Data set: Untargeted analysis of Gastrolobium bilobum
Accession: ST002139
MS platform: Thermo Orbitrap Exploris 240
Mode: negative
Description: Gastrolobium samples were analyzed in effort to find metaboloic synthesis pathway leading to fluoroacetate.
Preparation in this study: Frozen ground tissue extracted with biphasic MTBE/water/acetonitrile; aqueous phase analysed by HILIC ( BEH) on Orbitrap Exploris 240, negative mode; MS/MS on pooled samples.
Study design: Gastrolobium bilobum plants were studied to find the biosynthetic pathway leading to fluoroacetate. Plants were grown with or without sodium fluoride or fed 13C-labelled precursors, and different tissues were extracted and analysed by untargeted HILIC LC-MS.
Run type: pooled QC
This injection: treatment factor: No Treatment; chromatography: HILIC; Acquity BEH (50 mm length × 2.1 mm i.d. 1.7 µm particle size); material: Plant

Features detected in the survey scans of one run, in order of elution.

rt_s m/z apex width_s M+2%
36 623.0345 4.1e4 4 -
36 269.9838 4.1e4 4 -
36 561.0650 3.7e4 4 -
36 535.0624 3.4e4 4 -
36 547.2764 3.4e4 4 -
36 272.0389 8.6e4 2 -
36 233.0666 5.4e4 2 -
36 188.0929 4.6e4 2 -
36 301.0541 3.4e4 1 -
36 325.0929 1.1e5 2 -
36 389.1354 7.2e4 5 -
36 160.0377 3.8e4 1 -
36 96.0203 3.5e4 1 -
36 79.0176 3.3e4 2 -
36 120.0316 1.8e5 2 -
36 261.0072 1.6e5 5 -
36 93.0206 1.4e5 2 -
36 291.0335 1.4e5 4 -
36 66.0098 1.1e5 2 -
36 223.0461 8.6e4 4 -
36 68.0016 8.2e4 2 -
36 302.0099 6.1e4 3 -
36 215.0142 4.9e4 4 -
36 301.1293 4.2e4 4 -
36 235.9260 3.5e4 11 -
36 341.0303 3.5e4 3 -
36 93.0079 2.9e5 6 -
36 240.0361 2.3e5 5 -
36 213.0171 9.6e4 5 -
36 246.0596 7.6e4 5 -
36 281.0627 6.8e4 6 -
36 311.0984 4.8e4 4 -
37 177.0404 1.0e5 5 -
37 463.1249 5.4e4 7 -
37 229.0702 5.1e4 5 -
37 565.1933 3.4e4 1 -
37 215.0925 8.6e4 3 -
37 337.1141 3.6e4 5 -
38 357.0979 1.7e5 4 -
38 185.9112 5.5e4 11 -
38 375.0907 3.6e4 3 -
38 230.9602 4.8e5 2 -
38 216.0125 1.3e5 2 -
38 173.0455 1.1e5 2 -
38 358.1009 7.8e4 3 -
38 231.9600 6.1e4 2 -
38 449.1504 5.7e4 3 -
38 244.0045 5.3e4 4 -
38 271.9631 5.1e4 2 -
38 609.1462 4.3e4 1 -
38 323.0621 5.9e4 3 -
38 199.0225 5.2e4 2 -
38 328.8101 3.7e4 10 -
38 101.9337 4.6e5 3 -
38 275.0708 6.2e4 3 -
38 338.0667 4.1e4 2 -
38 272.9709 3.7e4 3 -
38 512.2037 7.5e4 6 -
38 207.0703 4.0e4 2 -
38 254.0436 3.4e4 4 -
39 274.0545 3.4e4 3 -
39 196.0382 8.7e4 3 -
39 213.8799 4.5e4 7 -
39 130.0509 3.6e4 3 -
39 206.0670 4.5e5 3 -
39 197.9632 1.0e5 8 -
39 263.0021 7.5e4 5 -
39 448.1101 7.3e4 2 -
39 231.9435 6.0e4 7 -
39 128.9596 1.5e5 23 -
39 294.0739 7.0e4 4 -
39 244.9854 6.5e4 12 -
39 172.0252 5.3e4 14 -
39 184.9851 4.5e4 5 -
39 312.8362 4.2e4 11 -
39 277.0668 3.8e4 2 -
40 120.0315 1.8e5 2 -
40 385.1141 1.1e5 3 -
40 66.0098 8.8e4 2 -
40 212.0048 7.4e4 5 -
40 93.0206 1.7e5 1 -
40 68.0016 1.0e5 2 -
40 391.0804 5.3e4 2 -
40 101.9337 4.4e5 1 -
40 355.1035 1.8e5 4 -
40 355.1583 1.2e5 12 -
40 299.9192 9.1e4 17 -
40 102.9568 5.8e4 10 -
40 333.0828 5.4e4 3 -
40 363.1197 4.5e4 6 -
40 217.1082 3.5e4 3 -
40 418.0992 1.4e5 4 -
40 322.9865 3.5e4 10 -
40 171.8315 3.8e4 8 -
40 500.1832 3.4e4 3 -
41 308.0390 9.2e4 7 -
41 293.9713 6.1e4 6 -
41 279.0234 3.7e4 4 -
41 116.9285 4.1e5 3 -
41 407.1349 5.4e4 6 -
